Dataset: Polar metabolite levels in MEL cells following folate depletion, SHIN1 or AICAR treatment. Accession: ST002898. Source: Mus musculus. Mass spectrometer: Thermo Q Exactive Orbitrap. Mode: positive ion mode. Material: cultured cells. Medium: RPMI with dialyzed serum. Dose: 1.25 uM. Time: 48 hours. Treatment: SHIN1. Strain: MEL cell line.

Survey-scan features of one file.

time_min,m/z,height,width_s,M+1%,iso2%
18.06,502.813,1.6e6,14,4,-
18.06,546.804,8.3e5,13,-,-
18.06,674.748,6.9e5,11,-,-
18.06,714.768,6.1e5,13,-,-
18.06,652.768,5.7e5,16,-,-
18.06,648.822,5.0e5,16,-,-
18.06,714.740,2.9e5,11,-,-
18.06,838.768,2.9e5,11,-,-
18.08,630.785,7.1e5,16,-,-
18.08,736.749,3.6e5,14,-,-
18.08,754.785,3.0e5,13,-,-
18.08,798.749,2.5e5,13,-,-
18.08,780.713,2.4e5,11,-,-
18.08,336.872,2.3e5,14,-,-
18.08,816.786,2.2e5,13,-,-
18.08,922.750,1.8e5,6,-,-
18.08,570.784,1.8e5,9,-,-
18.10,502.839,9.5e5,14,7,-
18.10,586.822,7.4e5,16,-,-
18.10,564.840,6.9e5,11,-,-
18.10,692.785,6.5e5,16,-,-
18.10,608.777,6.5e5,16,-,-
18.10,670.804,6.4e5,16,-,-
18.10,732.804,4.1e5,14,-,-
18.10,144.921,3.4e5,10,-,-
18.10,374.867,3.2e5,14,-,-
18.10,820.732,1.9e5,13,-,-
18.11,480.857,1.0e6,14,-,-
18.11,396.875,7.9e5,13,-,-
18.13,224.913,1.6e6,16,-,-
18.13,440.839,1.6e6,14,6,-
18.13,312.892,1.4e6,13,6,-
18.13,268.902,1.2e6,13,-,-
18.13,542.858,9.9e5,12,-,-
18.13,524.821,9.8e5,13,10,7
18.13,330.877,7.6e5,12,-,-
18.13,608.804,7.1e5,13,-,-
18.13,584.759,6.4e5,11,-,-
18.13,436.841,4.2e5,14,-,-
18.13,144.933,3.7e5,16,-,-
18.13,686.777,3.5e5,11,-,-
18.13,562.777,3.3e5,11,-,-
18.13,624.750,3.0e5,10,-,-
18.13,690.723,2.7e5,10,-,-
18.13,708.759,2.7e5,10,-,-
18.13,464.819,2.4e5,13,-,-
18.13,452.816,2.2e5,7,-,-
18.13,758.731,2.1e5,9,-,-
18.13,730.742,2.0e5,11,-,-
18.13,770.759,1.8e5,10,-,-
18.15,518.787,6.9e5,9,-,-
18.15,228.910,5.2e5,16,-,-
18.15,144.922,4.8e5,9,-,-
18.15,540.795,4.5e5,10,8,-
18.15,144.934,4.2e5,17,-,-
18.15,602.796,3.7e5,10,-,-
18.15,646.760,3.1e5,10,-,-
18.15,664.795,3.0e5,13,-,-
18.15,624.777,2.8e5,11,-,-
18.15,668.742,2.5e5,10,-,-
18.15,748.776,2.4e5,13,-,-
18.15,228.007,1.9e5,26,-,-
18.18,128.950,4.8e5,7,-,-
18.18,580.814,3.9e5,11,-,-
18.18,252.896,2.3e5,13,-,-
18.18,480.793,2.1e5,10,-,-
18.18,478.795,1.3e6,10,-,-
18.18,518.813,5.1e5,10,-,-
18.20,456.813,7.9e5,10,-,-
18.20,186.918,7.0e5,14,-,-
18.20,496.832,6.5e5,11,3,18
18.20,412.848,5.9e5,11,-,-
18.20,558.832,5.6e5,10,-,-
18.20,534.761,4.4e5,8,-,-
18.20,702.752,2.2e5,9,-,-
18.20,578.751,2.1e5,10,-,-
18.20,680.769,2.1e5,10,-,-
18.20,724.734,2.0e5,7,-,-
18.20,494.769,9.8e5,9,6,22
18.20,434.831,9.5e5,10,5,12
18.20,352.846,2.3e5,11,-,-
18.22,328.866,9.3e5,10,-,-
18.22,472.787,5.8e5,8,7,21
18.22,512.806,5.0e5,10,-,-
18.22,284.876,4.6e5,12,-,-
18.22,600.733,4.3e5,9,-,-
18.22,240.886,4.1e5,11,-,-
18.22,534.787,3.9e5,7,-,-
18.22,556.769,3.1e5,9,-,-
18.22,430.795,3.0e5,8,-,-
18.22,616.707,2.7e5,9,-,-
18.22,618.770,2.5e5,10,-,-
18.22,346.851,2.4e5,10,-,-
18.22,662.734,2.4e5,9,-,-
18.22,640.750,2.2e5,7,-,-
18.22,512.741,2.1e5,8,-,-
18.23,428.797,1.3e6,9,-,-
18.25,450.805,6.9e5,9,6,17
18.25,444.771,6.5e5,9,2,34
18.25,80.954,4.2e5,19,-,-
18.25,574.806,4.0e5,11,-,-
18.25,244.884,3.7e5,13,-,-
18.25,488.761,3.6e5,9,-,-
18.25,612.761,2.8e5,12,-,-
18.25,596.788,2.7e5,11,-,-
18.25,550.735,2.6e5,9,-,-
18.25,572.743,2.2e5,9,-,-
18.25,718.726,1.8e5,7,-,-
18.25,510.743,5.8e5,10,7,-
18.27,368.820,3.0e5,12,-,-
18.27,550.761,2.4e5,10,-,-
18.30,366.822,1.3e6,12,-,-
18.30,404.778,1.0e6,11,5,33
18.30,96.928,8.6e5,9,-,-
18.30,344.840,6.9e5,12,-,-
18.30,161.905,5.1e5,16,-,-
18.30,340.804,4.8e5,13,-,-
18.30,526.717,4.4e5,9,3,28
18.30,466.779,4.3e5,11,-,-
18.30,428.822,4.2e5,12,-,-
18.30,528.780,3.6e5,11,8,40
18.30,590.780,3.5e5,12,-,-
18.30,160.895,3.3e5,13,-,-
18.30,164.898,2.6e5,16,-,-
18.30,160.909,2.4e5,16,-,-
18.30,628.735,2.4e5,12,-,-
18.30,504.735,2.3e5,12,-,-
18.30,460.745,3.3e5,12,-,-
18.30,384.794,2.8e5,13,3,-
18.34,382.796,1.1e6,13,5,-
18.34,420.752,6.3e5,12,-,-
18.34,444.796,4.4e5,13,8,29
18.34,544.754,3.5e5,12,9,38
18.34,606.754,2.9e5,13,-,-
18.34,542.691,2.7e5,10,-,-
18.34,566.734,2.0e5,13,-,-
18.37,354.780,1.0e6,14,-,-
18.37,260.858,9.1e5,13,-,-
18.37,398.770,7.0e5,13,4,36
18.37,360.814,5.8e5,15,6,37
18.37,180.872,4.0e5,19,-,-
18.37,460.771,4.0e5,15,5,40
18.37,356.778,3.4e5,15,-,-
18.37,482.753,3.0e5,13,9,44
18.37,622.727,2.5e5,16,-,-
18.37,262.856,2.2e5,14,-,-
18.37,644.709,2.1e5,13,-,-
18.37,322.858,2.1e5,14,-,-
18.37,560.727,2.0e5,18,-,-
18.37,422.750,2.0e5,12,-,-
18.37,476.719,2.0e5,10,-,-
18.37,498.727,1.8e5,15,-,-
18.37,436.726,2.8e5,13,9,44
18.39,278.830,2.7e5,16,-,-
18.42,184.074,2.4e5,103,-,-
18.42,176.868,2.0e5,9,-,-
18.44,314.788,1.5e6,15,-,-
18.44,232.842,1.3e6,16,-,-
18.44,276.832,8.8e5,16,-,-
18.44,376.788,6.2e5,13,4,33
18.44,316.786,5.3e5,15,-,-
18.44,138.920,4.3e5,30,-,-
18.44,338.832,2.7e5,12,-,-
18.44,414.744,2.7e5,16,-,-
18.44,476.745,2.0e5,15,-,-
18.47,234.840,3.4e5,16,-,-
18.47,370.754,3.2e5,16,-,-
18.51,243.981,5.7e5,34,5,-
18.51,332.162,2.0e5,40,19,-
18.54,198.923,2.7e5,28,-,-
18.59,277.095,2.3e5,36,15,-
18.84,144.928,1.5e6,33,-,-
18.89,171.113,1.1e6,43,-,-
18.92,250.892,3.1e5,22,-,-
18.92,184.920,2.1e5,29,-,-
18.92,290.885,1.9e5,18,-,-
19.04,128.954,1.4e6,110,-,-
19.14,276.196,5.2e5,92,-,-
19.14,234.918,2.3e5,66,-,-
19.34,239.139,9.9e5,83,-,-
19.34,175.119,3.8e5,74,-,-
19.42,213.099,7.4e5,86,-,-
19.44,214.091,4.8e5,87,9,-
19.77,194.085,3.8e5,84,-,-
19.79,226.180,2.1e5,89,-,-
19.82,234.077,1.2e6,74,-,-
19.82,171.113,1.2e6,69,-,-
20.17,154.991,3.7e5,6,-,-
20.20,148.061,2.6e5,11,-,-
20.20,124.087,1.8e5,17,-,-
